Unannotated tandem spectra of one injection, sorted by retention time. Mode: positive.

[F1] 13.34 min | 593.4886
83.0811 Th / 0.07
123.1186 Th / 0.03
125.1307 Th / 0.03
133.1025 Th / 0.05
142.9364 Th / 0.05
173.1299 Th / 0.04
179.1392 Th / 0.03
201.1466 Th / 0.07
241.2142 Th / 0.05
261.2242 Th / 0.04
261.2557 Th / 0.03
265.2487 Th / 0.07
277.2227 Th / 0.04
282.2916 Th / 0.03
293.2174 Th / 0.03
306.2588 Th / 0.04
311.2967 Th / 0.10
312.2848 Th / 0.03
329.3257 Th / 0.03
527.4822 Th / 0.04
528.4894 Th / 0.08
529.4957 Th / 0.05
545.4935 Th / 0.12
546.4995 Th / 0.08
555.5070 Th / 0.08
556.5143 Th / 0.03
573.5203 Th / 0.44
574.5244 Th / 0.13
575.5325 Th / 0.07
576.5746 Th / 0.04
589.5179 Th / 0.03
590.4573 Th / 0.03
590.5184 Th / 0.26
591.4133 Th / 0.05
591.5214 Th / 0.15
593.4890 Th / 1.00

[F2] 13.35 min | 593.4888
83.0846 Th / 0.06
95.0808 Th / 0.05
99.0771 Th / 0.06
143.0962 Th / 0.05
155.1070 Th / 0.07
185.1553 Th / 0.07
201.1449 Th / 0.08
207.2047 Th / 0.04
223.1427 Th / 0.06
235.2015 Th / 0.04
263.2341 Th / 0.06
264.2065 Th / 0.04
265.2530 Th / 0.07
309.2761 Th / 0.05
310.3101 Th / 0.11
311.2867 Th / 0.05
328.1521 Th / 0.04
334.3209 Th / 0.04
336.2956 Th / 0.04
341.2443 Th / 0.04
387.3190 Th / 0.05
527.4476 Th / 0.04
527.4838 Th / 0.22
544.4728 Th / 0.05
545.4921 Th / 0.08
548.5110 Th / 0.04
556.4957 Th / 0.05
573.5305 Th / 0.28
574.5298 Th / 0.11
575.5261 Th / 0.14
576.5431 Th / 0.11
590.3839 Th / 0.07
590.5210 Th / 0.27
591.4655 Th / 0.05
591.5189 Th / 0.04
593.4894 Th / 1.00

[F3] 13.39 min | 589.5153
105.0380 Th / 0.03
108.0817 Th / 0.04
111.1140 Th / 0.03
123.1143 Th / 0.03
139.1066 Th / 0.04
151.1466 Th / 0.03
155.1389 Th / 0.04
177.1277 Th / 0.03
193.0782 Th / 0.03
194.9869 Th / 0.03
209.1886 Th / 0.03
212.9450 Th / 0.03
249.1767 Th / 0.03
265.2519 Th / 0.05
375.3467 Th / 0.04
413.3364 Th / 0.04
441.3452 Th / 0.03
445.3613 Th / 0.05
525.4598 Th / 0.05
527.4758 Th / 0.04
529.5228 Th / 0.04
543.4807 Th / 0.05
545.4838 Th / 0.05
556.5077 Th / 0.05
562.7263 Th / 0.05
566.5408 Th / 0.03
571.5292 Th / 0.08
573.2242 Th / 0.03
573.5318 Th / 0.05
574.5350 Th / 0.06
575.5458 Th / 0.08
579.8914 Th / 0.04
586.4882 Th / 0.06
587.5018 Th / 0.32
587.5486 Th / 1.00
589.5220 Th / 0.58

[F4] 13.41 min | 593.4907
85.0989 Th / 0.02
86.1007 Th / 0.03
115.0733 Th / 0.03
121.0992 Th / 0.04
137.1303 Th / 0.03
147.1102 Th / 0.02
189.1602 Th / 0.02
192.1356 Th / 0.04
193.1929 Th / 0.04
199.9239 Th / 0.03
201.1450 Th / 0.03
230.1877 Th / 0.03
231.2068 Th / 0.04
273.0506 Th / 0.03
280.0690 Th / 0.02
308.2874 Th / 0.03
310.3077 Th / 0.08
311.2911 Th / 0.05
313.2655 Th / 0.03
323.2656 Th / 0.02
408.3493 Th / 0.03
448.3905 Th / 0.03
471.4027 Th / 0.02
511.2933 Th / 0.03
527.4849 Th / 0.06
528.4953 Th / 0.03
564.3598 Th / 0.03
567.4352 Th / 0.03
573.5272 Th / 0.25
574.5340 Th / 0.10
575.5366 Th / 0.07
590.5271 Th / 0.13
591.2921 Th / 0.04
591.4858 Th / 0.04
591.5447 Th / 0.07
593.4911 Th / 1.00

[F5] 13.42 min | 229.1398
90.9717 Th / 0.05
100.0710 Th / 0.06
118.9336 Th / 0.06
118.9683 Th / 0.11
119.9731 Th / 0.09
129.9665 Th / 0.06
142.9903 Th / 0.07
163.9639 Th / 0.19
186.9693 Th / 0.06
189.1057 Th / 0.07
201.1362 Th / 0.07
229.1390 Th / 1.00

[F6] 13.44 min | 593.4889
81.0682 Th / 0.07
97.0986 Th / 0.03
99.0780 Th / 0.04
134.0998 Th / 0.03
149.1330 Th / 0.04
153.1265 Th / 0.03
186.1598 Th / 0.04
201.1472 Th / 0.05
220.2198 Th / 0.03
229.1925 Th / 0.04
235.2418 Th / 0.03
279.2424 Th / 0.04
310.3132 Th / 0.05
311.3170 Th / 0.05
328.3189 Th / 0.03
339.3260 Th / 0.03
358.2935 Th / 0.03
373.2028 Th / 0.04
377.3049 Th / 0.03
527.4912 Th / 0.06
528.4761 Th / 0.04
530.4888 Th / 0.04
545.3804 Th / 0.06
545.4899 Th / 0.08
555.5038 Th / 0.03
556.4928 Th / 0.03
573.4544 Th / 0.03
573.5300 Th / 0.25
574.5303 Th / 0.07
576.5894 Th / 0.05
590.5104 Th / 0.11
590.5652 Th / 0.05
591.4141 Th / 0.06
591.4636 Th / 0.05
591.5261 Th / 0.08
593.4911 Th / 1.00

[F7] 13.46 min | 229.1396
119.9754 Th / 0.07
142.9877 Th / 0.06
145.9537 Th / 0.04
148.0832 Th / 0.06
163.9678 Th / 0.05
185.0671 Th / 0.03
186.1026 Th / 0.05
186.9548 Th / 0.06
229.1407 Th / 1.00

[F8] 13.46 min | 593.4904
83.0830 Th / 0.03
85.0973 Th / 0.02
111.1214 Th / 0.03
129.0951 Th / 0.03
137.1319 Th / 0.03
153.1253 Th / 0.02
195.1741 Th / 0.02
239.2091 Th / 0.03
265.2587 Th / 0.09
268.3027 Th / 0.03
293.2853 Th / 0.03
299.1839 Th / 0.02
300.2959 Th / 0.04
310.3038 Th / 0.10
311.2921 Th / 0.07
321.3160 Th / 0.02
447.4257 Th / 0.03
448.4363 Th / 0.02
468.0151 Th / 0.03
509.4630 Th / 0.03
511.2918 Th / 0.03
529.4896 Th / 0.05
545.5014 Th / 0.03
546.5017 Th / 0.04
555.5174 Th / 0.06
558.5604 Th / 0.03
573.5242 Th / 0.19
574.5335 Th / 0.12
575.5285 Th / 0.03
590.4159 Th / 0.05
590.4620 Th / 0.04
590.5361 Th / 0.08
591.3990 Th / 0.04
591.4700 Th / 0.04
591.5357 Th / 0.06
593.4921 Th / 1.00

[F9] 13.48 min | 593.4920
121.1051 Th / 0.02
133.0932 Th / 0.03
179.1798 Th / 0.03
201.1534 Th / 0.04
219.2191 Th / 0.03
231.2050 Th / 0.03
245.2426 Th / 0.03
257.2374 Th / 0.02
267.7079 Th / 0.03
296.2729 Th / 0.03
309.2753 Th / 0.02
310.3118 Th / 0.10
311.2864 Th / 0.04
328.3128 Th / 0.03
389.3554 Th / 0.03
489.2186 Th / 0.03
527.4934 Th / 0.05
528.3461 Th / 0.02
528.4913 Th / 0.03
529.5118 Th / 0.03
545.4946 Th / 0.04
546.5057 Th / 0.03
555.5160 Th / 0.06
557.3055 Th / 0.03
560.5789 Th / 0.02
563.0543 Th / 0.02
573.5242 Th / 0.19
574.5263 Th / 0.10
575.5325 Th / 0.07
576.5538 Th / 0.03
590.5087 Th / 0.05
590.5657 Th / 0.09
591.3491 Th / 0.03
591.4770 Th / 0.03
591.5524 Th / 0.04
593.4892 Th / 1.00

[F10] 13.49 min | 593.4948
81.0670 Th / 0.02
95.0806 Th / 0.03
107.0866 Th / 0.02
123.9943 Th / 0.02
135.1111 Th / 0.02
137.1301 Th / 0.02
173.1156 Th / 0.03
201.1468 Th / 0.02
208.1730 Th / 0.02
265.2500 Th / 0.03
266.2524 Th / 0.02
292.2959 Th / 0.02
300.2821 Th / 0.02
310.3072 Th / 0.08
311.2596 Th / 0.02
312.3184 Th / 0.02
313.3576 Th / 0.02
327.3329 Th / 0.02
328.3176 Th / 0.03
435.3861 Th / 0.02
475.4489 Th / 0.02
497.5072 Th / 0.02
545.4365 Th / 0.02
546.5041 Th / 0.04
557.4998 Th / 0.02
573.5273 Th / 0.10
574.5346 Th / 0.04
576.5436 Th / 0.02
585.5294 Th / 0.02
590.4169 Th / 0.02
590.5237 Th / 0.05
590.5531 Th / 0.04
590.9615 Th / 0.02
591.3632 Th / 0.04
591.5352 Th / 0.06
593.4926 Th / 1.00

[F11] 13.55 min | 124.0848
123.0532 Th / 0.01
123.0904 Th / 0.10
123.9626 Th / 0.10
124.0368 Th / 0.07
124.0854 Th / 1.00

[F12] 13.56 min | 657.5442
81.0683 Th / 0.03
121.0982 Th / 0.02
165.1681 Th / 0.03
173.0538 Th / 0.02
174.0612 Th / 0.03
243.1429 Th / 0.03
250.1592 Th / 0.03
279.2703 Th / 0.02
290.1750 Th / 0.02
309.2954 Th / 0.03
323.2354 Th / 0.03
330.2177 Th / 0.02
340.1933 Th / 0.02
366.2033 Th / 0.02
430.3014 Th / 0.02
514.1613 Th / 0.02
574.5464 Th / 0.02
587.4467 Th / 0.02
630.5107 Th / 0.02
631.8089 Th / 0.02
638.6283 Th / 0.02
639.5836 Th / 0.02
641.5526 Th / 0.02
649.1497 Th / 0.02
652.3612 Th / 0.02
654.5065 Th / 0.11
654.5850 Th / 0.06
655.0903 Th / 0.03
655.4468 Th / 0.06
655.5311 Th / 0.50
655.8386 Th / 0.02
657.5410 Th / 1.00

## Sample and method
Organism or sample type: Mus musculus
MS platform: maXis
Preparation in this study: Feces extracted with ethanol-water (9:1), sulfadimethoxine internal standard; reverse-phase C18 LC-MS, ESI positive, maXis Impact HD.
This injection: strain: C57Bl/6; extract: ethanol-water (9:1); genotype: Iga knockout; method: reverse phase C18, ESI positive, maXis Impact HD; material: feces; treatment: high-fat diet; time: 11 months; antibiotics: none; health: NASH, HCC, no IgA
Data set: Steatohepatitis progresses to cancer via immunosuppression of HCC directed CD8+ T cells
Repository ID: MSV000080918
